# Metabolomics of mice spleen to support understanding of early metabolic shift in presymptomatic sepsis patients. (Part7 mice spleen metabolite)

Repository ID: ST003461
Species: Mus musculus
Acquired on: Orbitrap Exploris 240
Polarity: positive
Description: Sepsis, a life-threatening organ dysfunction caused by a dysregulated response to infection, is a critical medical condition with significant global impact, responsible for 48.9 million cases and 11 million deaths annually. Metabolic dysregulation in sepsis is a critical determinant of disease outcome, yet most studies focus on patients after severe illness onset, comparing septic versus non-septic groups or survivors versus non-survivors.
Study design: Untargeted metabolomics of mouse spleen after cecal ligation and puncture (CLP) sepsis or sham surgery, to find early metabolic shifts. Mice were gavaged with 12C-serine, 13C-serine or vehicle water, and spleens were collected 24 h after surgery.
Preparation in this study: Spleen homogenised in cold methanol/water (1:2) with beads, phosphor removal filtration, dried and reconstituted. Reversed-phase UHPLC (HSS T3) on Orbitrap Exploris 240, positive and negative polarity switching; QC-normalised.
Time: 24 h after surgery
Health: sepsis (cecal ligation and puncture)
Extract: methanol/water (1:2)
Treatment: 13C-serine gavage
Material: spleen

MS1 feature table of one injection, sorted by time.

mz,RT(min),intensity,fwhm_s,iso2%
173.092,1.39,5.5e5,3,-
202.078,1.40,2.3e6,4,-
275.135,1.40,1.8e6,3,-
102.091,1.40,1.5e6,3,-
163.110,1.40,1.0e6,3,-
69.045,1.40,1.0e6,3,-
85.028,1.40,8.6e5,3,-
203.086,1.40,4.8e5,4,-
88.076,1.40,4.1e5,5,-
257.124,1.40,4.0e5,3,-
120.065,1.40,3.2e5,5,-
188.176,1.41,2.6e6,3,-
245.077,1.41,1.1e6,3,-
263.087,1.41,1.0e6,3,-
177.087,1.42,1.2e6,3,-
247.042,1.42,5.1e5,3,-
280.096,1.42,3.8e5,3,-
503.294,1.42,3.2e5,3,-
263.016,1.42,2.9e5,2,-
235.092,1.43,3.1e6,3,-
289.187,1.43,2.9e6,3,-
237.054,1.43,5.7e5,3,-
347.192,1.43,5.1e5,2,-
335.865,1.43,3.4e5,2,-
114.091,1.43,3.2e5,38,-
391.182,1.44,8.5e5,3,-
230.113,1.44,4.9e5,4,-
205.082,1.46,2.1e6,3,-
278.128,1.46,1.6e6,3,4
221.113,1.46,1.2e6,3,-
222.097,1.46,8.2e5,5,-
183.074,1.46,4.3e5,3,-
357.123,1.46,3.0e5,3,-
337.161,1.47,1.2e6,3,3
215.995,1.47,6.5e5,3,-
445.138,1.47,6.4e5,3,-
276.155,1.47,4.2e5,3,-
162.076,1.47,3.5e5,3,-
117.068,1.47,3.4e5,3,-
330.074,1.47,3.0e5,3,-
276.119,1.48,4.7e5,3,-
262.103,1.48,3.2e5,3,-
120.066,1.49,1.7e6,3,-
137.071,1.49,9.6e5,3,-
244.079,1.49,5.9e5,5,-
104.107,1.50,1.8e6,7,-
138.055,1.50,1.4e6,4,-
204.087,1.50,1.1e6,5,-
186.076,1.50,6.3e5,6,-
176.128,1.51,3.5e5,3,-
447.068,1.52,5.2e5,2,-
102.055,1.54,1.3e6,2,-
224.113,1.54,7.6e5,3,-
471.104,1.54,6.5e5,2,-
161.092,1.55,3.3e6,3,-
144.102,1.55,3.2e6,3,-
218.113,1.55,3.2e6,2,-
200.103,1.55,1.9e6,2,-
187.071,1.55,1.2e6,3,-
205.082,1.55,1.0e6,3,-
375.224,1.55,9.2e5,2,-
272.172,1.55,8.5e5,2,-
133.074,1.55,8.1e5,3,-
448.204,1.55,6.0e5,2,-
129.102,1.55,5.9e5,3,-
252.163,1.55,5.9e5,2,-
162.956,1.55,5.5e5,4,-
194.048,1.55,5.4e5,3,-
365.149,1.55,5.3e5,2,-
262.103,1.55,5.0e5,3,-
201.632,1.55,4.7e5,3,-
87.055,1.55,4.5e5,3,-
235.092,1.55,4.5e5,3,-
278.128,1.55,4.0e5,3,-
275.171,1.55,3.9e5,2,-
130.086,1.55,3.9e5,3,-
130.050,1.55,3.8e5,3,-
134.027,1.55,3.7e5,2,-
221.113,1.55,3.5e5,3,-
248.124,1.55,3.4e5,3,-
163.940,1.55,3.4e5,3,-
374.276,1.55,3.4e5,2,-
223.075,1.55,3.3e5,2,-
377.203,1.55,3.3e5,2,-
228.171,1.55,3.2e5,2,-
245.077,1.55,3.0e5,3,-
249.108,1.56,3.2e6,3,-
276.119,1.56,2.6e6,3,-
148.060,1.56,2.5e6,3,-
231.097,1.56,2.3e6,3,-
244.165,1.56,2.0e6,3,-
276.192,1.56,1.2e6,3,-
227.114,1.56,1.1e6,3,-
250.086,1.56,5.6e5,3,-
173.092,1.56,4.5e5,3,-
74.060,1.56,3.6e5,3,-
210.061,1.57,2.3e6,4,-
244.129,1.57,1.2e6,3,-
237.135,1.57,7.4e5,3,-
156.077,1.57,7.0e5,3,-
260.197,1.57,5.8e5,3,-
193.064,1.58,6.1e5,3,-
215.016,1.58,5.3e5,3,-
186.106,1.60,1.5e6,3,4
232.092,1.60,7.0e5,3,-
89.964,1.61,5.1e5,9,-
223.075,1.61,3.3e5,3,-
277.103,1.62,2.1e6,3,2
259.092,1.62,1.5e6,3,-
118.086,1.62,1.3e6,14,-
84.044,1.64,8.1e5,4,-
257.124,1.65,2.7e6,3,-
217.118,1.66,1.6e6,4,1
535.236,1.66,4.9e5,4,-
288.228,1.67,1.4e6,4,-
217.068,1.67,4.3e5,3,-
163.060,1.67,3.5e5,3,-
260.172,1.70,7.2e5,4,-
275.171,1.70,4.1e5,4,-
74.096,1.71,1.5e6,2,-
462.219,1.71,3.9e5,3,-
248.160,1.72,2.8e6,4,-
69.045,1.72,3.8e5,7,-
74.096,1.74,1.6e6,3,-
117.959,1.74,1.5e6,11,-
104.107,1.75,4.2e5,12,-
302.067,1.76,5.5e5,3,-
204.147,1.76,5.2e5,3,-
69.045,1.76,3.9e5,6,-
201.645,1.76,3.0e5,3,-
147.076,1.78,1.8e6,3,-
90.055,1.78,1.1e6,2,-
80.049,1.78,9.0e5,9,-
317.193,1.78,8.0e5,3,-
133.061,1.78,4.3e5,3,-
215.103,1.78,3.1e5,3,-
173.092,1.79,9.6e5,3,-
414.143,1.79,5.2e5,3,-
72.080,1.79,4.6e5,3,-
399.144,1.80,9.7e5,3,-
402.669,1.80,5.9e5,2,-
250.809,1.80,3.2e5,3,-
253.129,1.81,1.9e6,3,-
73.084,1.83,1.0e6,3,-
218.011,1.83,8.1e5,3,-
289.085,1.83,6.7e5,3,-
405.155,1.83,6.2e5,3,-
204.098,1.84,8.7e5,3,-
347.199,1.84,7.1e5,3,-
290.182,1.84,7.0e5,3,-
187.071,1.84,6.3e5,3,-
431.236,1.84,5.7e5,3,-
278.153,1.85,3.3e6,3,5
159.076,1.85,8.1e5,3,-
199.069,1.85,7.3e5,3,-
317.193,1.85,7.0e5,3,-
540.835,1.85,3.3e5,2,-
80.049,1.86,1.8e6,6,-
231.145,1.86,6.6e5,3,-
473.120,1.86,4.6e5,3,-
265.112,1.87,2.5e6,3,-
287.117,1.87,6.1e5,3,-
122.071,1.87,4.0e5,2,-
260.172,1.88,3.2e6,3,-
222.112,1.88,1.1e6,6,-
289.187,1.88,9.2e5,3,-
256.275,1.88,4.1e5,2,-
69.045,1.88,3.1e5,11,-
207.097,1.89,1.9e6,3,-
245.113,1.89,1.4e6,3,-
255.145,1.89,6.2e5,3,-
417.198,1.89,5.9e5,3,-
189.087,1.89,5.2e5,3,-
180.069,1.89,4.1e5,3,-
369.250,1.89,3.7e5,9,-
74.096,1.89,3.2e5,12,-
134.081,1.90,3.2e6,3,-
74.060,1.90,6.7e5,3,-
214.640,1.90,6.1e5,5,-
187.108,1.90,5.4e5,3,-
305.043,1.90,4.2e5,3,-
227.100,1.90,3.4e5,3,-
208.128,1.90,3.1e5,3,-
241.129,1.92,3.3e6,3,-
284.135,1.92,4.0e5,3,-
130.050,1.93,3.1e6,3,-
84.044,1.93,1.3e6,3,-
145.050,1.93,7.0e5,6,-
185.128,1.93,3.6e5,9,-
333.213,1.93,3.1e5,4,-
246.181,1.95,2.8e6,3,-
173.092,1.95,1.1e6,5,2
234.108,1.96,1.9e6,3,1
375.199,1.96,3.6e5,3,-
217.082,1.96,3.2e5,4,-
212.113,1.97,1.4e6,4,-
276.166,1.97,8.1e5,4,-
203.103,1.97,3.7e5,14,-
180.087,1.97,3.2e5,4,-
217.068,1.98,1.6e6,4,-
